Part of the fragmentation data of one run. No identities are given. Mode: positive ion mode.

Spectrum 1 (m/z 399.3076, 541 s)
399.3070 = 100.00
397.3878 = 9.93
147.1196 = 8.68
133.1038 = 8.13
299.1615 = 7.04
126.1352 = 6.10
99.1162 = 5.87
321.3256 = 5.16
199.0705 = 5.08
135.1184 = 5.00
254.0973 = 5.00
201.1587 = 4.69
219.2093 = 4.14
275.2758 = 4.14
175.1439 = 4.06
201.0431 = 4.06
172.0965 = 3.99
172.9858 = 3.99

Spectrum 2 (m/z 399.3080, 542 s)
399.3080 = 100.00
97.1004 = 7.61
169.0961 = 5.40
397.3849 = 5.27
254.1038 = 4.62
139.1507 = 4.49
192.1789 = 4.49
109.0999 = 4.43
397.3044 = 4.36
157.1162 = 4.23
137.1318 = 4.03
149.1294 = 4.03
203.1827 = 4.03
343.2299 = 3.84
122.1064 = 3.71
174.1409 = 3.64
341.3173 = 3.64
110.1010 = 3.45

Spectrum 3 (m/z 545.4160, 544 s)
545.4179 = 100.00
543.3903 = 15.75
313.2333 = 13.70
267.1581 = 11.42
193.0231 = 10.58
531.4509 = 9.50
305.1339 = 8.78
189.1235 = 8.05
511.3395 = 7.69
435.7080 = 7.57
124.0839 = 7.45
447.3253 = 7.45
250.1797 = 7.33
111.1235 = 7.21
143.1019 = 7.21
398.2979 = 7.09
167.1036 = 6.97
367.2722 = 6.97

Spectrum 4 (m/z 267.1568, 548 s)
267.1562 = 100.00
186.1120 = 23.73
101.0575 = 12.99
172.0951 = 9.33
208.1020 = 9.09
87.0461 = 7.79
127.0770 = 7.79
85.0984 = 7.32
187.1132 = 7.20
173.1009 = 6.85
93.0657 = 6.73
175.1051 = 6.73
249.1433 = 6.61
137.1318 = 6.02
95.0846 = 5.90
226.0796 = 5.90
251.2021 = 5.79
200.1196 = 5.67

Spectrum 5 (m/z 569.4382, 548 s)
569.4402 = 100.00
567.4230 = 9.44
313.1986 = 6.16
317.1724 = 6.04
295.1917 = 3.94
277.1770 = 3.37
183.1005 = 3.21
315.1535 = 2.89
566.3743 = 2.60
101.0695 = 2.51
115.0772 = 2.41
124.0871 = 2.32
150.0577 = 2.29
566.6190 = 2.26
381.2292 = 2.22
567.6205 = 2.22
567.8944 = 2.19
203.1402 = 2.16

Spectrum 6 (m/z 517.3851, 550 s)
517.3860 = 100.00
233.1131 = 83.11
235.1324 = 23.35
515.3757 = 15.48
195.1586 = 10.89
514.4156 = 10.31
142.9450 = 10.03
294.2213 = 10.03
269.2073 = 9.74
150.1064 = 9.45
213.1615 = 9.03
211.0998 = 8.74
121.0650 = 8.02
179.0682 = 7.88
307.2634 = 7.88
298.1973 = 7.74
358.1398 = 7.31
234.1218 = 7.17

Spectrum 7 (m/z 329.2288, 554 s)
329.2299 = 100.00
284.1499 = 14.79
295.1734 = 14.45
327.2142 = 10.42
80.9467 = 9.92
264.8927 = 9.92
327.2506 = 9.41
281.9057 = 9.24
313.1810 = 8.74
163.0041 = 7.73
287.1371 = 7.56
258.9852 = 7.23
165.1151 = 6.56
97.0978 = 5.88
285.1394 = 5.21
303.0402 = 4.03
284.2639 = 2.69
219.8484 = 2.35

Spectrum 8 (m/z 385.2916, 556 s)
385.2936 = 100.00
383.2661 = 21.26
383.2017 = 16.47
365.2102 = 11.83
241.1991 = 11.15
189.1646 = 9.27
351.1761 = 9.27
93.0677 = 9.09
127.0726 = 8.23
323.1780 = 8.23
322.2709 = 8.06
338.3524 = 7.55
383.4490 = 7.55
83.0857 = 7.37
331.1937 = 7.37
337.1320 = 7.37
313.2165 = 7.03
383.3148 = 7.03

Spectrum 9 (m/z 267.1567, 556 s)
267.1565 = 100.00
186.1098 = 39.60
172.0949 = 19.91
208.0939 = 5.91
187.1128 = 5.31
165.9031 = 4.86
250.1201 = 4.79
112.0750 = 4.71
173.0957 = 4.42
209.0856 = 4.34
265.1407 = 4.34
205.1230 = 4.12
172.1319 = 4.04
85.0984 = 3.89
111.0785 = 3.82
250.1610 = 3.82
211.1259 = 3.67
149.0949 = 3.59

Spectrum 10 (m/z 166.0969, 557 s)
166.0986 = 100.00
125.0674 = 25.76
124.0876 = 15.77
148.0843 = 15.31
149.0367 = 13.45
82.0235 = 12.99
84.0427 = 12.30
122.0691 = 8.36
121.9702 = 8.12
149.0706 = 7.42
150.0602 = 5.11

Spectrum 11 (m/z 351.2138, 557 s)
351.2160 = 100.00
349.1958 = 39.65
195.1272 = 18.03
196.1264 = 15.94
86.0603 = 14.42
333.1769 = 14.42
334.2072 = 13.66
85.1058 = 13.48
165.0515 = 13.10
274.0305 = 12.90
177.0944 = 12.71
334.3095 = 12.71
251.1273 = 11.77
349.1573 = 11.57
335.2765 = 11.00
139.0382 = 10.63
183.1269 = 10.63
333.2048 = 10.44

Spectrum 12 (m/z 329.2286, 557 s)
329.2272 = 100.00
327.2533 = 22.61
313.2060 = 16.21
179.1348 = 15.72
185.0772 = 15.72
233.0226 = 15.23
311.2142 = 13.51
295.2181 = 12.78
275.1573 = 11.30
127.1107 = 11.05
311.1195 = 10.57
292.1925 = 10.07
295.1873 = 9.83
155.1104 = 9.58
310.3065 = 8.11
311.1440 = 8.11

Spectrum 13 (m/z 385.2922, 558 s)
385.2914 = 100.00
85.1057 = 12.90
97.1017 = 12.90
228.1408 = 11.90
262.7421 = 11.90
383.2114 = 10.91
327.1644 = 10.31
366.3747 = 10.31
383.2580 = 10.12
141.9199 = 9.72
383.3184 = 9.72
242.1509 = 9.52
321.1652 = 8.93
338.3375 = 8.93
367.3293 = 8.93
147.1132 = 8.53
383.0012 = 8.33
140.1515 = 7.74

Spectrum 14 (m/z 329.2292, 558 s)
329.2288 = 100.00
327.2491 = 16.55
229.1479 = 11.72
184.9067 = 9.83
301.1225 = 9.83
190.8994 = 9.66
311.2069 = 9.48
128.1122 = 8.97
139.1084 = 8.97
201.1248 = 8.80
327.2085 = 8.28
261.1044 = 7.76
311.1683 = 7.59
214.0767 = 7.24
159.1236 = 6.55
259.9973 = 6.38
276.2035 = 6.38
125.0901 = 3.96

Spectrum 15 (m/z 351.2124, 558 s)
351.2124 = 100.00
349.1986 = 54.64
335.2759 = 41.48
151.0958 = 28.83
89.0584 = 21.62
336.2795 = 12.48
333.2036 = 10.89
207.0980 = 10.55
133.0878 = 10.37
135.0768 = 9.67
185.1934 = 9.49
266.1595 = 9.49
175.0656 = 9.14
262.1463 = 8.97
199.0270 = 8.61
314.1283 = 8.61
293.1718 = 8.44
177.1128 = 7.91

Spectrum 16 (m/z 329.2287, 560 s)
329.2279 = 100.00
200.0886 = 14.73
295.2111 = 13.83
261.1077 = 13.15
207.1209 = 12.93
290.1534 = 11.57
264.8831 = 11.34
289.1418 = 11.11
127.1061 = 10.88
294.2179 = 10.66
101.0614 = 10.43
296.1786 = 10.21
135.0514 = 9.75
283.0820 = 9.75
327.2128 = 9.75
214.1349 = 9.30
327.3839 = 8.39
265.1711 = 7.93

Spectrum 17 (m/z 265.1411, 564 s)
265.1405 = 100.00
249.1462 = 36.87
189.1294 = 18.84
161.1190 = 18.04
163.0984 = 17.24
223.1273 = 15.65
109.0939 = 14.86
178.1306 = 14.86
165.1207 = 14.32
205.1233 = 14.32
180.1396 = 13.79
209.1204 = 10.35
247.1330 = 9.81
248.2281 = 9.81
204.1109 = 8.75
207.1270 = 8.75
249.8313 = 7.16
262.1340 = 7.16

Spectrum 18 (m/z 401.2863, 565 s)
399.3069 = 100.00
401.2881 = 64.26
299.1560 = 8.26
368.2751 = 6.04
398.3577 = 5.70
399.2411 = 5.53
252.0670 = 5.28
173.0748 = 5.11
199.0692 = 5.02
300.1713 = 5.02
177.9606 = 4.93
93.0696 = 4.77
399.2121 = 4.68
257.0470 = 4.51
335.2111 = 4.25
399.4059 = 4.17
150.0578 = 4.09
258.1382 = 4.09

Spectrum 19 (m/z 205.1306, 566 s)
205.1303 = 100.00
83.0585 = 16.15
130.0821 = 14.45
165.0412 = 13.49
163.1236 = 12.77
144.0978 = 12.29
196.1320 = 11.57
164.0925 = 11.08
187.1357 = 11.08
101.0625 = 10.85
178.1178 = 10.85
165.1127 = 10.12
177.1208 = 10.12
162.9967 = 9.64
87.0462 = 9.16
163.0855 = 8.44
170.0748 = 6.26

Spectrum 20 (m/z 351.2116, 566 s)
351.2126 = 100.00
349.1998 = 14.83
335.2776 = 11.99
239.0546 = 10.57
135.0582 = 10.25
217.0791 = 9.94
333.3031 = 9.94
133.0876 = 9.62
89.0571 = 9.47
231.1958 = 9.47
317.1692 = 9.15
304.1138 = 8.67
268.2000 = 8.36
336.2878 = 8.20
87.0460 = 8.04
151.0943 = 8.04
195.1195 = 8.04
333.2188 = 8.04

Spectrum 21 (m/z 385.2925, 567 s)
385.2945 = 100.00
383.3112 = 17.85
121.0627 = 12.29
245.1018 = 10.77
277.2152 = 10.61
200.1334 = 10.44
325.1355 = 10.44
162.0915 = 9.93
383.2613 = 9.93
351.2538 = 9.59
320.1041 = 9.43
239.1652 = 9.26
287.1369 = 8.59
292.1649 = 8.25
349.2260 = 7.91
341.2728 = 6.57
301.2879 = 6.40
251.1237 = 5.89

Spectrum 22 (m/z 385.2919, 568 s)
385.2932 = 100.00
193.1943 = 13.05
277.1624 = 10.34
218.8002 = 9.49
295.2143 = 9.32
225.2193 = 8.98
251.1081 = 8.81
383.2073 = 8.81
383.4330 = 8.64
135.0813 = 8.47
220.0637 = 8.47
383.2798 = 8.47
339.3401 = 8.14
367.2644 = 7.63
367.2225 = 7.29
303.3033 = 7.12
259.1740 = 6.95
279.2249 = 6.95

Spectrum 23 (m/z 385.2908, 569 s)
385.2922 = 100.00
154.0709 = 16.11
317.2048 = 13.76
147.0770 = 9.73
341.2032 = 9.56
217.0745 = 9.39
329.2173 = 9.39
261.1526 = 9.23
346.2086 = 9.23
245.0771 = 9.06
176.9197 = 8.89
206.0807 = 8.39
101.0714 = 8.22
383.2813 = 8.06
383.3153 = 7.89
257.1265 = 7.39
383.2307 = 7.05
321.3148 = 6.71

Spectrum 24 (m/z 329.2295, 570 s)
329.2276 = 100.00
127.1113 = 12.92
275.1867 = 7.70
259.1644 = 7.46
125.0612 = 7.35
209.1208 = 6.40
214.0214 = 6.40
125.0946 = 5.92
228.0117 = 5.92
245.8745 = 5.92
316.6775 = 5.92
272.1805 = 5.80
277.1856 = 5.80
289.1518 = 5.80
327.0349 = 5.80
96.0837 = 5.69
293.2120 = 5.45
327.3838 = 5.21

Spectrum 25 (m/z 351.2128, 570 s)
351.2135 = 100.00
333.2982 = 38.16
349.1984 = 37.55
335.2837 = 23.27
151.1009 = 19.80
265.1516 = 15.10
226.9472 = 14.70
195.1212 = 12.85
226.0406 = 12.45
283.1599 = 11.43
249.1493 = 10.61
133.0832 = 10.41
222.8833 = 10.21
200.0858 = 10.00
89.0553 = 9.59
177.1154 = 9.59
333.2005 = 9.59
178.1170 = 9.39

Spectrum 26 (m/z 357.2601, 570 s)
357.2600 = 100.00
355.2813 = 16.06
355.2509 = 3.38
304.2422 = 3.33
215.1280 = 3.19
80.9448 = 3.04
301.1396 = 2.84
311.1612 = 2.84
101.0594 = 2.69
128.1054 = 2.60
313.1915 = 2.55
353.9006 = 2.55
206.0749 = 2.45
223.1267 = 2.35
225.0553 = 2.35
249.0802 = 2.30
316.1610 = 2.25
276.1769 = 2.20

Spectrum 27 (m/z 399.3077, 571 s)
399.3064 = 100.00
397.2962 = 5.66
133.0992 = 4.73
378.0679 = 4.66
341.1628 = 4.44
123.1123 = 4.37
373.1130 = 3.94
397.1241 = 3.66
397.2131 = 3.66
172.0978 = 3.44
353.1269 = 3.37
231.0145 = 3.16
345.1919 = 3.16
200.9979 = 2.87
299.1523 = 2.87
223.9590 = 2.80
101.0994 = 2.65
351.2055 = 2.65

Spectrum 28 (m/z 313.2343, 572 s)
313.2345 = 100.00
227.0012 = 2.57
147.1181 = 2.52
113.0959 = 2.35
226.1005 = 2.30
271.1648 = 2.21
207.0379 = 2.04
254.1006 = 2.04
147.0988 = 1.99
165.1305 = 1.99
270.1411 = 1.95
268.1710 = 1.86
111.0523 = 1.77
156.0812 = 1.73
253.1001 = 1.59
294.2111 = 1.42
310.2257 = 1.42
311.1824 = 1.37

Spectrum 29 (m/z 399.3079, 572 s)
399.3069 = 100.00
315.1651 = 6.23
172.9936 = 5.97
189.1126 = 5.97
397.3269 = 5.79
318.1156 = 5.70
397.6792 = 5.62
331.0344 = 5.09
397.2234 = 4.82
161.1313 = 4.65
363.1764 = 4.56
397.1798 = 4.47
167.0214 = 4.39
383.3749 = 4.39
397.3176 = 4.12
259.0525 = 3.95
380.3114 = 3.77
299.1593 = 3.68

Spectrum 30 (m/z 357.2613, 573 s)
357.2611 = 100.00
355.2820 = 19.79
135.0792 = 5.13
169.0781 = 3.53
110.1032 = 3.30
313.2905 = 2.97
257.0789 = 2.69
355.1793 = 2.64
353.8712 = 2.54
321.1584 = 2.50
303.2240 = 2.45
337.1942 = 2.40
237.0979 = 2.31
355.1439 = 2.31
175.1446 = 2.17
244.0699 = 2.07
355.2263 = 2.02
307.1835 = 1.98

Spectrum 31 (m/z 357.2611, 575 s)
357.2614 = 100.00
355.2830 = 25.83
175.1446 = 2.83
223.2102 = 2.69
191.0863 = 2.56
290.1503 = 2.51
117.0241 = 2.42
237.0183 = 2.42
267.1141 = 2.42
314.7314 = 2.38
334.0546 = 2.38
170.1604 = 1.98
215.0787 = 1.98
312.2392 = 1.84
355.2151 = 1.71
315.1900 = 1.53
334.2108 = 1.44
339.3442 = 1.30

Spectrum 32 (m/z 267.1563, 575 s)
267.1574 = 100.00
186.1130 = 31.27
172.0961 = 13.53
101.0607 = 13.02
158.0872 = 6.23
186.1417 = 5.89
241.1251 = 5.48
125.0680 = 5.40
111.0879 = 5.31
87.0425 = 4.90
265.1325 = 4.90
207.1182 = 4.65
149.0949 = 4.32
185.1286 = 4.32
169.0678 = 4.23
187.1152 = 4.23
264.7151 = 3.82
262.0274 = 3.65

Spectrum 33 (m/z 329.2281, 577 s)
329.2278 = 100.00
158.9581 = 10.14
229.0997 = 9.66
327.2589 = 9.66
218.9944 = 9.50
143.1042 = 9.34
311.1648 = 9.01
190.8938 = 8.86
295.1495 = 8.86
243.1512 = 7.73
231.1324 = 7.09
167.1369 = 6.92
201.1079 = 6.92
313.1635 = 6.92
181.0208 = 6.76
195.1780 = 6.76
269.1061 = 6.76
232.1794 = 6.28

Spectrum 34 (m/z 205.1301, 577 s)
205.1318 = 100.00
101.0580 = 41.06
148.0842 = 28.86
144.1005 = 28.05
162.1043 = 28.05
160.9798 = 23.17
187.1030 = 22.36
146.0950 = 21.95
130.0865 = 20.32
163.1184 = 20.32
173.0799 = 19.92
87.0405 = 19.51
162.0638 = 17.88
163.0854 = 17.88
168.9565 = 16.66
149.0681 = 13.82

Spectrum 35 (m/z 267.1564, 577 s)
267.1557 = 100.00
186.1114 = 37.08
172.0938 = 22.38
87.0437 = 9.31
249.1421 = 7.21
101.0583 = 6.39
109.1041 = 6.39
231.1387 = 6.12
176.0799 = 5.75
170.0749 = 5.39
145.0995 = 3.93
209.1201 = 3.65
161.0935 = 3.56
211.1028 = 3.11
194.0854 = 3.01
208.1266 = 3.01
194.8978 = 2.83
199.8301 = 2.65

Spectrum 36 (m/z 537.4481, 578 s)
537.4506 = 100.00
311.2182 = 21.97
535.4545 = 9.24
303.1271 = 9.12
363.7983 = 8.16
113.0583 = 7.68
283.1890 = 7.44
215.1429 = 7.32
285.0424 = 6.96
519.4324 = 6.72
299.2592 = 6.60
211.1317 = 6.48
258.2309 = 6.48
313.2252 = 6.48
371.2364 = 6.48
284.1972 = 6.36
227.1272 = 6.24
267.1629 = 6.24

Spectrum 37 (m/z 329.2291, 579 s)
329.2303 = 100.00
85.0619 = 11.79
174.0993 = 11.27
287.1210 = 11.27
98.0682 = 11.09
293.2236 = 10.22
188.9682 = 10.05
229.1515 = 9.88
327.2263 = 9.01
203.1123 = 8.67
327.1935 = 8.67
127.1109 = 7.80
263.0845 = 7.62
256.1270 = 7.10
173.0123 = 6.93
229.1906 = 6.41
327.2533 = 6.41
311.1831 = 5.20

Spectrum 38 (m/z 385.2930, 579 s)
385.2935 = 100.00
383.3316 = 16.77
181.0882 = 8.45
383.2750 = 7.94
301.2095 = 7.17
315.1835 = 7.17
338.3457 = 6.66
383.2031 = 6.66
100.0748 = 6.53
367.2235 = 6.27
382.4447 = 6.27
187.0463 = 6.15
209.1319 = 6.15
231.0786 = 6.15
194.1106 = 6.02
216.0657 = 6.02
184.8882 = 5.76
383.1500 = 5.38

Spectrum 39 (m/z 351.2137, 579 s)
351.2148 = 100.00
335.2783 = 30.10
349.1958 = 28.88
151.0956 = 15.75
266.1309 = 11.24
333.3084 = 11.24
227.2084 = 11.07
334.3088 = 10.90
333.2876 = 10.55
195.1189 = 9.69
331.1798 = 9.69
283.1529 = 9.52
293.2508 = 9.52
283.0492 = 9.17
347.8019 = 8.83
333.2116 = 8.48
185.1938 = 8.31
336.2812 = 8.31

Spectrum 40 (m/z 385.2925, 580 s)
385.2935 = 100.00
383.2745 = 16.48
366.2035 = 10.51
173.0753 = 10.14
154.0813 = 9.96
151.0388 = 9.60
207.0872 = 9.06
345.2265 = 9.06
227.0589 = 8.87
148.9812 = 8.51
237.1597 = 8.15
240.0803 = 7.43
346.0359 = 7.24
368.1769 = 7.24
383.2007 = 6.88
383.3263 = 6.88
270.1321 = 6.16
338.3387 = 5.98

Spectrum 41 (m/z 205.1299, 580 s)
205.1311 = 100.00
164.1209 = 26.34
164.0751 = 25.63
169.0889 = 23.84
188.1275 = 23.13
161.1116 = 22.78
135.9822 = 22.06
153.0318 = 22.06
101.0566 = 20.29
158.0801 = 20.29
119.9763 = 19.57
148.0920 = 17.80
147.1185 = 17.43
177.1160 = 13.88
87.0408 = 13.17
144.1078 = 12.82
163.1113 = 11.74
178.1176 = 11.74

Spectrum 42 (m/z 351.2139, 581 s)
351.2162 = 100.00
349.1992 = 53.32
335.2808 = 42.48
333.3015 = 23.78
334.1572 = 18.01
133.0850 = 16.09
151.0974 = 15.91
237.1230 = 11.02
173.0936 = 10.31
205.1321 = 10.31
236.1015 = 10.31
278.1374 = 10.14
107.0911 = 9.97
107.0664 = 9.09
248.1438 = 8.22
266.1895 = 8.22
283.0495 = 8.22
195.1259 = 8.04

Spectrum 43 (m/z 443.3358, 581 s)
443.3351 = 100.00
441.3118 = 11.02
409.3416 = 8.71
441.2211 = 8.71
147.0800 = 8.44
427.3382 = 8.30
441.7852 = 8.30
362.0418 = 7.89
275.0360 = 7.21
185.0858 = 6.94
288.1598 = 6.94
441.1795 = 6.26
254.0988 = 5.71
407.2807 = 5.71
441.7435 = 5.58
268.1230 = 5.44
325.1978 = 5.31
357.2498 = 5.31

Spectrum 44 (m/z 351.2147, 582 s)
351.2150 = 100.00
349.1975 = 74.61
335.2756 = 23.88
217.0841 = 16.16
167.1118 = 12.96
349.2758 = 12.78
191.0648 = 12.60
230.1399 = 10.34
209.9494 = 9.96
269.1886 = 9.59
164.1056 = 9.02
225.1068 = 9.02
292.1898 = 9.02
199.9880 = 8.65
333.2132 = 8.46
291.2524 = 8.08
205.1235 = 7.71
249.1313 = 7.71

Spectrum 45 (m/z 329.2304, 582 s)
329.2308 = 100.00
246.0343 = 10.23
295.1847 = 10.10
327.2050 = 9.47
265.1817 = 9.09
293.1830 = 7.83
163.1139 = 7.70
135.1165 = 7.32
293.2103 = 7.07
311.2220 = 7.07
124.0831 = 6.95
245.8753 = 6.69
287.1550 = 6.69
249.1846 = 6.57
273.1335 = 6.06
327.2471 = 6.06
263.8915 = 5.94
111.0798 = 5.81

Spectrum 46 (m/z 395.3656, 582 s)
395.3684 = 100.00
393.1854 = 42.19
147.1172 = 40.75
195.1259 = 36.96
329.2401 = 36.96
166.0956 = 33.18
159.1159 = 31.76
171.1166 = 30.81
187.1498 = 29.39
344.2777 = 28.91
125.1306 = 28.44
241.1936 = 28.44
81.0650 = 27.95
288.2812 = 27.03
155.1060 = 26.54
95.0849 = 26.07
167.1067 = 26.07
226.9540 = 24.65

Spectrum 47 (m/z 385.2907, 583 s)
385.2899 = 100.00
383.3080 = 15.59
245.1116 = 9.62
277.1031 = 9.48
383.2780 = 9.35
217.0789 = 9.08
279.1289 = 7.86
383.2137 = 7.72
289.2840 = 7.59
353.2656 = 7.45
368.2790 = 7.32
163.0043 = 7.04
340.3462 = 7.04
205.0462 = 6.77
317.0140 = 6.77
148.9833 = 6.51
237.2173 = 6.10
383.4422 = 5.83

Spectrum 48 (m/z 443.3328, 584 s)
443.3334 = 100.00
375.2826 = 7.70
158.0797 = 7.00
333.1940 = 7.00
441.3521 = 6.88
160.0556 = 6.18
280.1363 = 6.18
276.1905 = 6.07
204.1163 = 5.95
360.1859 = 5.95
373.2249 = 5.95
117.0628 = 5.83
399.2709 = 5.60
423.4254 = 5.60
382.7214 = 5.25
152.0664 = 5.02
163.1490 = 4.90
212.0919 = 4.79

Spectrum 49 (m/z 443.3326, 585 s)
443.3364 = 100.00
409.3685 = 11.29
367.3371 = 10.66
355.2299 = 9.72
191.1740 = 9.56
378.9269 = 9.56
204.1276 = 9.09
427.2589 = 9.09
216.1909 = 8.31
385.1443 = 8.15
178.0985 = 8.00
286.1073 = 8.00
308.1563 = 7.84
283.2427 = 7.68
305.1379 = 7.68
387.2228 = 7.53
125.1347 = 7.21
385.3043 = 7.21

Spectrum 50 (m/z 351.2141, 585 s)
351.2112 = 100.00
349.1958 = 25.00
335.2792 = 15.97
86.0990 = 10.73
238.1121 = 8.51
146.9397 = 7.86
315.1688 = 7.72
290.1603 = 7.59
133.0809 = 7.07
265.1356 = 6.54
152.0982 = 6.41
321.3079 = 6.41
336.2753 = 6.28
294.0611 = 6.02
151.0892 = 5.89
201.0178 = 5.89
333.1961 = 5.36
294.1191 = 5.11

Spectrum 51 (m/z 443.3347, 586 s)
443.3318 = 100.00
384.2126 = 12.60
243.9365 = 12.41
317.1698 = 12.41
441.1981 = 11.09
255.0530 = 10.15
160.0883 = 9.77
202.1075 = 8.83
376.2230 = 8.65
90.9775 = 8.46
309.0261 = 8.27
227.1303 = 8.08
441.3165 = 7.89
267.1597 = 7.71
425.3340 = 7.33
309.1764 = 6.58
369.1534 = 6.58
400.2449 = 6.39

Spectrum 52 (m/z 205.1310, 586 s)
205.1337 = 100.00
101.0588 = 74.17
178.1170 = 41.28
188.0862 = 38.06
144.1027 = 31.62
158.0823 = 30.96
166.0953 = 26.44
147.0748 = 24.51
163.1034 = 24.51
161.0103 = 23.88
135.9981 = 20.64
196.1321 = 19.36

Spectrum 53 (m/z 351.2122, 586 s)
351.2143 = 100.00
335.2785 = 50.29
349.1972 = 46.04
333.2126 = 23.94
261.1015 = 11.79
133.0820 = 11.24
327.0749 = 11.24
216.9315 = 10.86
169.0446 = 9.94
195.1226 = 9.94
216.0713 = 9.94
325.0143 = 9.94
226.0738 = 9.76
233.1532 = 9.76
217.0807 = 9.58
335.1894 = 9.21
148.9785 = 8.65
349.2750 = 8.65

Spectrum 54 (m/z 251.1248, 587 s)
251.1231 = 100.00
124.0828 = 21.81
191.0947 = 20.13
237.1255 = 19.80
196.0625 = 18.12
184.0590 = 17.44
222.9163 = 17.44
134.0714 = 16.77
249.1935 = 16.77
153.1200 = 15.44
234.1591 = 15.44
163.1034 = 15.10
167.1192 = 14.77
235.1428 = 14.77
235.1763 = 14.77
236.1041 = 14.77
206.1123 = 12.08
211.0971 = 7.05

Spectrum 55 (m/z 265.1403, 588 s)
265.1421 = 100.00
207.1012 = 30.20
249.1685 = 25.51
124.0917 = 23.83
249.1058 = 20.47
207.1241 = 17.11
107.0683 = 15.44
206.1409 = 14.77
208.1210 = 12.41
211.1058 = 12.41
220.1467 = 9.73
144.1075 = 7.72
186.1472 = 6.38

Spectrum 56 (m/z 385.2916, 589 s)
385.2935 = 100.00
383.3069 = 15.38
174.0727 = 7.75
285.1665 = 7.40
231.1719 = 6.95
188.0506 = 6.84
383.2596 = 6.72
98.0976 = 6.60
247.0920 = 6.49
383.3906 = 6.49
339.3478 = 6.38
80.9467 = 6.26
109.0646 = 6.04
383.1298 = 6.04
251.1493 = 5.81
318.2043 = 5.81
380.9033 = 5.81
383.4416 = 5.35

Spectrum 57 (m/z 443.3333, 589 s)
443.3335 = 100.00
441.1849 = 18.66
307.1625 = 12.19
265.0127 = 10.86
441.3069 = 10.86
308.1808 = 10.67
203.1743 = 9.91
210.0267 = 9.91
158.9633 = 9.33
309.1559 = 9.14
286.1813 = 8.95
441.2743 = 8.95
441.4122 = 8.57
185.1394 = 8.38
339.1940 = 8.38
425.3091 = 7.81
399.2390 = 7.62
424.3421 = 7.24

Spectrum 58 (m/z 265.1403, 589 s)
265.1395 = 100.00
249.1445 = 27.95
180.1153 = 24.24
95.0827 = 21.22
223.0943 = 19.53
136.0769 = 18.52
172.0927 = 18.52
165.1098 = 16.50
207.1467 = 16.50
235.1365 = 16.16
159.1112 = 15.82
205.1771 = 15.49
206.1386 = 15.49
149.1313 = 15.15
107.0661 = 14.82
221.1151 = 14.82
151.0848 = 13.46
248.1619 = 11.11

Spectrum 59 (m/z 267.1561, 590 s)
267.1581 = 100.00
172.0977 = 46.78
186.1135 = 34.23
101.0617 = 14.37
249.1471 = 11.69
199.0999 = 7.18
239.1562 = 6.95
208.0951 = 6.58
187.1112 = 6.46
265.1478 = 6.46
200.1252 = 6.21
189.1263 = 5.97
250.1105 = 5.97
173.0982 = 5.85
209.1200 = 5.73
249.0803 = 5.24
244.0294 = 5.11
208.8239 = 4.87

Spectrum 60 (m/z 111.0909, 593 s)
111.0900 = 100.00
83.0494 = 9.91
94.0599 = 9.16
98.0109 = 6.92

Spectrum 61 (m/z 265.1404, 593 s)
265.1426 = 100.00
186.1307 = 19.25
207.1237 = 15.00
247.2206 = 14.50
198.0689 = 13.00
191.1054 = 12.74
85.0635 = 12.50
164.0745 = 12.50
179.1187 = 11.50
249.1397 = 11.25
165.1382 = 10.75
165.1101 = 8.50
196.1040 = 6.75

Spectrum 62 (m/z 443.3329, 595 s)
443.3361 = 100.00
399.2432 = 23.99
212.0918 = 22.91
137.0573 = 18.87
162.9992 = 18.87
122.0844 = 17.52
441.3592 = 16.71
227.0732 = 16.44
337.2817 = 16.44
362.9985 = 16.17
101.0595 = 15.64
199.0720 = 15.37
441.2994 = 15.37
217.0923 = 14.82
171.1075 = 14.55
374.0548 = 14.55
285.9930 = 14.01
214.1059 = 13.21

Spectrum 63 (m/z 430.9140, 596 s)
226.9516 = 100.00
429.3149 = 37.82
158.9628 = 26.07
90.9767 = 16.06
362.9274 = 16.06
226.9865 = 11.74
415.2872 = 11.74
428.8306 = 11.57
154.0933 = 11.22
371.1693 = 10.53
172.1007 = 10.36
253.1542 = 10.36
373.2366 = 9.50
327.3087 = 9.33
269.1816 = 9.16
294.9374 = 9.16
413.3084 = 9.16
226.8667 = 8.98

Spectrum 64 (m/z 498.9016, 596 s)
226.9507 = 100.00
158.9641 = 54.35
362.9265 = 37.23
90.9727 = 31.01
495.5676 = 30.76
496.5788 = 28.78
294.9406 = 26.56
430.9186 = 22.83
429.3228 = 19.36
231.1298 = 19.10
257.1906 = 19.10
102.0654 = 18.62
196.1155 = 17.87
431.9227 = 17.37
228.9515 = 16.38
172.1052 = 15.88
106.9490 = 15.14
395.0121 = 14.89

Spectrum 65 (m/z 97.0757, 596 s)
97.0754 = 100.00
95.5642 = 4.63

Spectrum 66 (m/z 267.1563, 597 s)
267.1556 = 100.00
186.1131 = 40.97
172.0953 = 22.45
123.0969 = 14.14
87.0442 = 13.72
125.0901 = 13.51
175.1155 = 13.31
146.0925 = 12.89
252.1299 = 12.06
228.1198 = 11.85
183.1025 = 11.64
207.1192 = 11.43
234.0857 = 11.22
148.0817 = 10.60
101.0554 = 9.98
109.1040 = 9.98
173.0995 = 9.98
196.1179 = 9.98

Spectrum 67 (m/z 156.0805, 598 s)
156.0793 = 100.00
113.9389 = 24.16
137.9595 = 22.14
115.9598 = 19.13
138.1253 = 18.79
141.9673 = 17.11
96.9372 = 15.44
84.9608 = 14.43
131.9731 = 9.39

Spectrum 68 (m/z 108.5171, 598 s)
98.0125 = 100.00
87.0022 = 17.80
89.0072 = 11.72
95.0322 = 7.57
88.0029 = 7.35
97.0056 = 6.93
96.0134 = 4.80
95.0070 = 4.58
100.1361 = 2.67
77.9975 = 2.13
95.1291 = 2.13

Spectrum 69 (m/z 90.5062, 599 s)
88.0221 = 100.00
79.0165 = 66.80
87.0033 = 58.25
88.0035 = 42.09
89.0006 = 28.96
82.9968 = 15.16
77.9975 = 12.78
79.9960 = 12.10
78.9945 = 11.07
86.9347 = 11.07
84.9461 = 7.84
87.1069 = 6.48

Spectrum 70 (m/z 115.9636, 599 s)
115.9630 = 100.00
97.0605 = 17.93
109.9570 = 16.58
113.0324 = 16.31
113.9622 = 14.94
100.9434 = 13.85
88.9520 = 13.59
74.9344 = 12.23
98.9618 = 11.96
97.9694 = 10.87
97.9950 = 8.15

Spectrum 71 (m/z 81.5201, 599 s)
79.0168 = 100.00
79.5199 = 14.09
81.5182 = 10.86

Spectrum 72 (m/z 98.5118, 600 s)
87.0034 = 100.00
96.0084 = 25.00
77.9976 = 9.27
88.0032 = 8.52
97.0083 = 7.27
86.0043 = 4.02
88.0234 = 3.32
90.0066 = 3.16
82.9986 = 2.90

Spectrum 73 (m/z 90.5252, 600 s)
87.0037 = 100.00
88.0218 = 94.19
79.0173 = 32.69
88.0027 = 18.84
77.9981 = 14.58
89.0235 = 8.65
88.8958 = 6.87
77.8887 = 6.16
82.0234 = 6.16
78.9968 = 5.21
81.9928 = 4.74

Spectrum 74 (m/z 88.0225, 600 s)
86.0062 = 100.00
77.9958 = 35.22
81.9352 = 22.41
77.0208 = 20.62
76.9999 = 18.14

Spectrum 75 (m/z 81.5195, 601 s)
79.0156 = 100.00
79.5166 = 20.21
78.9203 = 17.79
79.1642 = 4.31
79.4546 = 4.04
79.5344 = 2.69

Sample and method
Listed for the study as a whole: Homo sapiens, environmental samples
Mass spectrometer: maXis
Study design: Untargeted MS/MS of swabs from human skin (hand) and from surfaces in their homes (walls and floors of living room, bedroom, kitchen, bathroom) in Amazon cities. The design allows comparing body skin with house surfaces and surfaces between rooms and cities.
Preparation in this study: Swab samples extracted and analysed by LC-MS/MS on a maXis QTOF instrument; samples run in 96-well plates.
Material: house wall surface
Title: Amazon skin and environmental samples
Tags: Amazon, skin, environment
Accession: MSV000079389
